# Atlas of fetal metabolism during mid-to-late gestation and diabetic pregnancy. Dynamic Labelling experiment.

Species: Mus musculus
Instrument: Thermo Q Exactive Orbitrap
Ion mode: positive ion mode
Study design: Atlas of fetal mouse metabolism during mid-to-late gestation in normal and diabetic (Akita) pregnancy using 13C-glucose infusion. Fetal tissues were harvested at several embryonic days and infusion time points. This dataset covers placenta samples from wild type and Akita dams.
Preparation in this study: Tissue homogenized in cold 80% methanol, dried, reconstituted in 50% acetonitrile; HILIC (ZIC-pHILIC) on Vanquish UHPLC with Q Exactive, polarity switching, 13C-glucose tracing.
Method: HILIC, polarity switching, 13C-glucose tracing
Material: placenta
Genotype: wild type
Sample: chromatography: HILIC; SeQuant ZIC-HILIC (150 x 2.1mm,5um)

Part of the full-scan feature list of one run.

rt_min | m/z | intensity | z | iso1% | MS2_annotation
9.96 | 104.0708 | 1.6e5 | - | - | C4H10NO2+
9.96 | 142.9383 | 1.1e5 | - | - |
10.02 | 175.1438 | 3.8e5 | 1 | 8 | C8H19N2O2+
10.13 | 113.1155 | 1.6e5 | - | - |
10.13 | 164.9297 | 8.7e4 | - | - |
10.19 | 144.9272 | 8.6e4 | - | - |
10.36 | 606.0826 | 7.2e4 | 1 | 28 | C16H26N5O16P2+
10.42 | 444.0302 | 1.7e5 | 1 | 12 |
10.42 | 88.0761 | 1.3e5 | - | - |
10.47 | 484.9742 | 7.8e4 | 1 | 13 |
10.70 | 171.1125 | 3.1e5 | - | - | C8H15N2O2+
10.70 | 215.0156 | 2.7e5 | - | - |
10.70 | 236.9975 | 1.4e5 | 1 | 27 |
10.70 | 216.0191 | 7.3e4 | - | - |
10.81 | 126.1025 | 8.1e4 | 1 | 7 | C6H12N3+
11.03 | 203.1500 | 7.8e5 | 1 | 9 | C8H19N4O2+
11.32 | 191.1387 | 9.8e4 | 1 | 9 |
11.37 | 112.1122 | 1.7e6 | 1 | 8 | C7H14N+
11.37 | 116.0707 | 1.5e5 | 1 | 8 |
11.37 | 133.0970 | 1.1e5 | 1 | 8 |
11.49 | 298.1865 | 8.9e4 | 1 | 13 |
11.49 | 523.9964 | 6.5e4 | 1 | 14 |
11.70 | 128.9534 | 4.3e5 | - | - |
11.70 | 144.9272 | 8.1e4 | - | - |
11.76 | 189.1594 | 1.7e6 | 1 | 10 | C9H21N2O2+
11.76 | 114.0914 | 2.0e5 | - | - |
11.76 | 234.9171 | 7.7e4 | 1 | 3 |
11.76 | 131.1177 | 7.2e4 | 1 | 10 |
12.27 | 171.1125 | 2.7e5 | - | - | C8H15N2O2+
12.27 | 189.1342 | 1.2e5 | 1 | 8 | C7H17N4O2+
12.32 | 161.1281 | 6.0e5 | 1 | 7 | N-Methyllysine, C7H16N2O2 [M+H]+
12.43 | 79.0217 | 1.6e5 | - | - |
12.71 | 322.0759 | 2.1e5 | 1 | 18 | C11H16NO10+
12.71 | 344.0577 | 1.5e5 | 1 | 18 | C11H15NNaO10+
12.83 | 84.0812 | 1.4e5 | - | - |
12.94 | 147.1125 | 5.3e6 | 1 | 0 |
12.94 | 130.0861 | 3.0e6 | 1 | 7 |
12.94 | 79.0217 | 1.7e5 | - | - |
12.94 | 359.1630 | 1.1e5 | 1 | 15 |
12.94 | 112.0871 | 7.9e4 | - | - |
12.99 | 169.0944 | 7.4e5 | - | - |
12.99 | 191.0763 | 5.2e5 | 1 | 7 |
12.99 | 148.1158 | 3.3e5 | 1 | 3 |
12.99 | 84.0812 | 3.3e5 | 1 | 6 |
12.99 | 358.1995 | 3.1e5 | 1 | 12 |
12.99 | 129.1022 | 1.5e5 | 1 | 6 |
12.99 | 231.0686 | 1.2e5 | 1 | 6 |
13.15 | 88.0761 | 1.3e5 | - | - |
13.26 | 114.0914 | 1.4e5 | - | - |
13.32 | 88.0761 | 1.2e5 | - | - |
13.53 | 175.1186 | 7.9e6 | 1 | 7 | Arginine, C6H14N4O2 [M+H]+
13.53 | 158.0921 | 1.1e5 | 1 | 6 | C6H12N3O2+
13.53 | 116.0706 | 8.2e4 | 1 | 6 |
13.53 | 197.1005 | 7.1e4 | 1 | 7 | C6H14N4NaO2+
13.59 | 176.1161 | 1.1e5 | 1 | 7 |
13.59 | 143.0393 | 1.0e5 | - | - |
13.59 | 130.0861 | 9.1e4 | - | - |
13.70 | 104.1072 | 2.9e6 | - | - |
13.92 | 104.1071 | 1.1e7 | 1 | 5 |
13.92 | 88.0761 | 1.2e5 | - | - |
13.97 | 104.1108 | 6.7e4 | - | - |
14.41 | 246.1804 | 4.2e5 | 1 | 12 | C11H24N3O3+
14.41 | 88.0761 | 1.3e5 | - | - |
14.47 | 118.0863 | 1.7e5 | - | - | C5H12NO2+
14.47 | 114.0914 | 1.4e5 | - | - |
14.52 | 189.1342 | 2.1e6 | 1 | 8 | Homoarginine, C7H16N4O2 [M+H]+
15.41 | 120.0235 | 8.2e4 | - | - |
15.74 | 113.1155 | 7.2e4 | - | - |
15.97 | 143.0393 | 1.8e5 | - | - |
15.97 | 120.0235 | 9.0e4 | - | - |
16.02 | 160.0753 | 1.1e5 | 1 | 11 |
16.30 | 120.0235 | 1.0e5 | - | - |
17.02 | 171.1125 | 2.9e5 | - | - | C8H15N2O2+
17.07 | 88.0761 | 1.2e5 | - | - |
17.19 | 143.0393 | 2.4e5 | - | - |
17.24 | 104.0708 | 8.7e4 | - | - | C4H10NO2+
17.68 | 114.0914 | 1.4e5 | - | - |
17.68 | 120.0235 | 1.4e5 | - | - |
17.79 | 79.0217 | 1.9e5 | - | - |
18.01 | 120.0236 | 1.4e5 | 1 | 2 |
18.40 | 137.0707 | 2.6e5 | 1 | 9 |
18.99 | 88.0761 | 1.2e5 | - | - |
19.05 | 102.0132 | 6.8e4 | - | - |
19.27 | 143.0393 | 2.9e5 | - | - |
19.27 | 120.0236 | 1.6e5 | - | - |
19.49 | 88.0761 | 1.2e5 | - | - |
19.49 | 104.0708 | 8.8e4 | - | - |
19.60 | 102.0132 | 7.4e4 | - | - |
19.81 | 143.0393 | 3.1e5 | - | - |
19.81 | 120.0236 | 1.7e5 | - | - |
19.87 | 104.0708 | 1.0e5 | - | - |
19.98 | 171.1125 | 3.4e5 | - | - | C8H15N2O2+
20.03 | 120.0236 | 1.6e5 | - | - |
20.30 | 88.0761 | 1.2e5 | - | - |
20.79 | 119.0396 | 1.0e5 | - | - |
20.90 | 88.0761 | 1.2e5 | - | - |
20.90 | 102.0132 | 8.1e4 | - | - |
21.23 | 102.0132 | 8.5e4 | - | - |
21.28 | 171.1125 | 3.6e5 | - | - | C8H15N2O2+
21.28 | 88.0761 | 1.2e5 | - | - |
21.39 | 212.0840 | 6.7e4 | - | - |
21.50 | 102.0132 | 7.3e4 | - | - |
21.72 | 250.0502 | 1.5e5 | 1 | 8 | C7H17KNO4S+
21.77 | 171.1125 | 3.7e5 | - | - | C8H15N2O2+
21.77 | 104.0708 | 8.3e4 | - | - |
21.99 | 171.1125 | 3.7e5 | - | - | C8H15N2O2+
22.04 | 194.0842 | 3.4e5 | - | - |
22.04 | 143.0393 | 2.6e5 | - | - |
22.04 | 120.0236 | 1.6e5 | - | - |
22.04 | 102.0132 | 7.3e4 | - | - |
22.26 | 239.1383 | 1.4e5 | - | - | C12H19N2O3+
22.31 | 120.0236 | 1.6e5 | - | - |
22.37 | 212.0855 | 7.1e4 | - | - |
22.48 | 79.0217 | 2.1e5 | - | - |
22.86 | 234.9171 | 2.9e5 | - | - |
22.86 | 274.9095 | 2.6e5 | - | - |
22.86 | 340.8810 | 1.4e5 | - | - |
22.86 | 446.8451 | 9.1e4 | - | - |
22.86 | 380.8734 | 9.0e4 | - | - |
22.86 | 102.0552 | 6.7e4 | 1 | 5 |
22.91 | 79.0217 | 2.2e5 | - | - |
22.97 | 234.0764 | 1.0e6 | 1 | 7 |
23.03 | 276.1950 | 1.8e6 | 1 | 18 | C17H26NO2+
23.03 | 290.2680 | 2.4e5 | - | - |
23.03 | 316.1873 | 2.4e5 | - | - |
23.03 | 405.1983 | 1.8e5 | 1 | 20 |
23.03 | 365.2059 | 1.7e5 | 1 | 17 |
23.03 | 383.2163 | 1.4e5 | 1 | 21 |
23.03 | 234.1845 | 1.3e5 | - | - |
23.03 | 275.2573 | 1.2e5 | - | - |
23.03 | 279.1582 | 1.1e5 | - | - |
23.03 | 220.1326 | 1.0e5 | - | - |
23.03 | 353.2059 | 1.0e5 | 1 | 20 |
23.03 | 163.0750 | 9.9e4 | - | - |
23.03 | 400.2428 | 9.0e4 | 1 | 21 |
23.03 | 161.0958 | 8.9e4 | - | - |
23.03 | 199.1690 | 7.7e4 | - | - |
23.03 | 314.3042 | 7.2e4 | - | - |
23.03 | 193.1333 | 6.5e4 | - | - |
23.08 | 149.0231 | 9.6e5 | 1 | 8 |
23.08 | 228.1952 | 3.3e5 | 1 | 13 | C13H26NO2+
23.08 | 172.1328 | 3.3e5 | 1 | 10 |
23.08 | 313.1423 | 2.9e5 | 1 | 19 |
23.08 | 205.0856 | 2.7e5 | 1 | 13 |
23.08 | 230.2472 | 2.4e5 | - | - |
23.08 | 258.2784 | 2.2e5 | 1 | 17 |
23.08 | 109.1013 | 1.9e5 | 1 | 8 |
23.08 | 91.0546 | 1.6e5 | - | - |
23.08 | 155.1063 | 1.5e5 | 1 | 10 |
23.08 | 158.1536 | 7.9e4 | 1 | 9 |
23.08 | 173.1169 | 7.4e4 | - | - |
23.08 | 144.9819 | 7.3e4 | - | - |
23.08 | 238.1794 | 7.1e4 | - | - |
23.08 | 117.0699 | 6.8e4 | - | - |
23.14 | 338.3405 | 1.1e6 | 1 | 23 |
23.14 | 279.0925 | 8.7e5 | 1 | 19 |
23.14 | 256.2627 | 2.4e5 | 1 | 16 |
23.14 | 114.0914 | 1.7e5 | - | - |
23.14 | 237.1954 | 1.1e5 | 1 | 15 |
23.14 | 282.2782 | 1.0e5 | - | - |
23.14 | 228.2315 | 8.5e4 | - | - |
23.14 | 200.2005 | 7.4e4 | - | - |
23.19 | 88.0761 | 1.5e5 | - | - | C4H10NO+
23.19 | 95.0607 | 1.1e5 | - | - |
23.25 | 202.1798 | 1.6e5 | 1 | 11 |
23.31 | 663.4515 | 1.4e5 | 1 | 44 |
23.31 | 680.4779 | 6.5e4 | 1 | 46 |
23.36 | 246.2420 | 8.0e4 | 1 | 15 | C14H32NO2+
24.11 | 171.1124 | 1.8e5 | - | - | C8H15N2O2+
24.11 | 114.0913 | 1.3e5 | - | - |
24.23 | 118.0862 | 1.0e5 | - | - |
24.98 | 114.0913 | 1.4e5 | - | - |
24.98 | 149.0230 | 1.1e5 | - | - |
25.04 | 95.0858 | 7.0e4 | - | - | C7H11+
25.20 | 118.0862 | 1.1e5 | - | - |
25.49 | 95.0858 | 7.5e4 | - | - | C7H11+
25.55 | 114.0913 | 1.5e5 | - | - |
25.55 | 88.0761 | 1.1e5 | - | - |
25.66 | 149.0230 | 1.2e5 | - | - | C8H5O3+
25.72 | 171.1124 | 2.2e5 | - | - | C8H15N2O2+
25.78 | 95.0858 | 7.7e4 | - | - | C7H11+
25.95 | 168.9456 | 1.3e5 | - | - |
26.06 | 114.0913 | 1.5e5 | - | - |
26.35 | 171.1124 | 2.3e5 | - | - | C8H15N2O2+
26.41 | 168.9456 | 1.7e5 | - | - |
26.75 | 118.0862 | 1.3e5 | - | - |
26.92 | 95.0858 | 7.9e4 | - | - | C7H11+
26.98 | 171.1124 | 2.4e5 | - | - | C8H15N2O2+
27.38 | 171.1124 | 2.3e5 | - | - |
27.38 | 114.0913 | 1.5e5 | - | - |
